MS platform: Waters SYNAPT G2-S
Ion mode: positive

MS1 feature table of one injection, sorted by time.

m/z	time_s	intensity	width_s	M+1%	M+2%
307.198	250	4.7e2	11	-	-
181.060	250	4.6e2	6	-	-
318.191	250	4.0e2	12	-	-
188.127	250	4.0e2	7	-	-
148.097	251	1.7e3	16	-	-
262.164	251	1.4e3	10	23	-
241.154	251	1.3e3	10	-	-
361.365	251	1.1e3	27	-	-
319.202	251	1.1e3	7	21	-
240.053	251	7.1e2	10	-	-
437.103	251	6.4e2	5	-	-
334.338	251	5.2e2	16	-	-
664.030	251	4.8e2	9	-	-
237.122	251	4.4e2	7	-	-
142.086	251	4.3e2	12	-	-
275.072	251	3.9e2	18	-	-
413.998	252	2.1e3	23	-	-
330.059	252	1.6e3	5	-	-
133.032	252	1.3e3	17	-	-
100.076	252	6.8e2	4	-	-
114.092	252	5.1e2	7	-	-
171.076	252	4.2e2	10	-	-
553.293	252	4.1e2	13	-	-
149.097	252	4.0e2	3	-	-
539.019	253	1.5e3	3	-	-
451.959	253	9.3e2	3	-	-
163.979	253	4.3e2	5	-	-
176.010	254	2.2e3	4	-	-
690.842	254	1.8e3	3	-	-
427.135	254	1.5e3	6	21	-
225.123	254	1.1e3	5	-	-
625.849	255	1.6e3	3	-	-
388.939	255	1.5e3	3	-	-
562.853	255	1.3e3	6	-	-
821.804	255	1.2e3	3	-	-
723.825	255	1.1e3	3	-	-
212.068	255	8.0e2	7	-	-
288.014	255	7.6e2	5	-	-
464.877	255	7.3e2	4	-	-
457.897	255	4.4e2	7	-	-
394.905	255	4.3e2	9	-	-
462.880	256	2.0e3	6	-	-
392.905	256	1.9e3	9	-	-
176.875	256	1.9e3	10	-	-
760.807	256	1.2e3	5	-	-
823.800	256	1.1e3	4	-	-
421.922	256	9.3e2	5	-	-
617.875	256	9.2e2	7	26	55
216.978	256	8.9e2	6	-	-
323.946	256	8.8e2	7	-	-
780.844	256	8.3e2	8	-	-
465.090	256	6.6e2	6	-	-
179.982	256	5.8e2	7	-	-
178.874	256	5.3e2	12	-	-
413.156	256	4.8e2	4	-	-
682.869	256	4.4e2	4	-	-
337.089	256	4.0e2	8	-	-
715.853	257	1.3e3	8	-	-
717.853	257	9.2e2	5	-	-
294.929	257	8.3e2	7	-	-
790.793	257	8.1e2	7	-	-
764.735	257	7.8e2	11	-	-
512.872	257	7.1e2	7	-	-
697.815	257	6.5e2	10	-	-
793.780	257	6.0e2	9	-	-
498.865	257	5.8e2	9	-	-
829.724	257	4.9e2	6	-	-
316.920	257	4.8e2	7	-	-
255.003	257	3.9e2	10	-	-
499.859	258	9.5e2	12	-	-
596.841	258	9.4e2	16	-	-
588.860	258	5.8e2	12	-	-
766.733	258	5.5e2	13	-	-
372.828	258	4.6e2	15	-	-
400.887	258	4.1e2	7	-	-
793.793	260	7.6e2	11	-	-
544.840	260	5.9e2	8	-	-
697.807	260	5.8e2	11	-	-
293.029	260	5.8e2	8	-	-
642.816	260	5.5e2	5	-	-
610.851	260	5.4e2	7	-	-
686.840	260	4.2e2	11	-	-
265.111	261	1.5e3	7	-	-
470.805	261	4.5e2	8	-	-
568.782	262	6.4e2	11	-	-
401.882	262	6.0e2	17	-	-
668.755	262	4.9e2	16	-	-
666.756	263	7.8e2	12	-	-
696.815	263	5.3e2	13	-	-
238.913	264	1.9e3	14	-	-
140.937	264	6.1e2	14	-	-
139.942	264	4.8e2	14	-	-
398.893	266	4.7e2	5	-	-
237.918	268	1.2e3	13	-	-
695.884	270	7.3e2	5	-	-
729.796	270	6.2e2	15	-	-
597.904	270	4.8e2	9	-	-
760.805	271	1.9e3	6	-	-
198.053	271	1.8e3	6	-	-
303.974	271	7.8e2	4	-	-
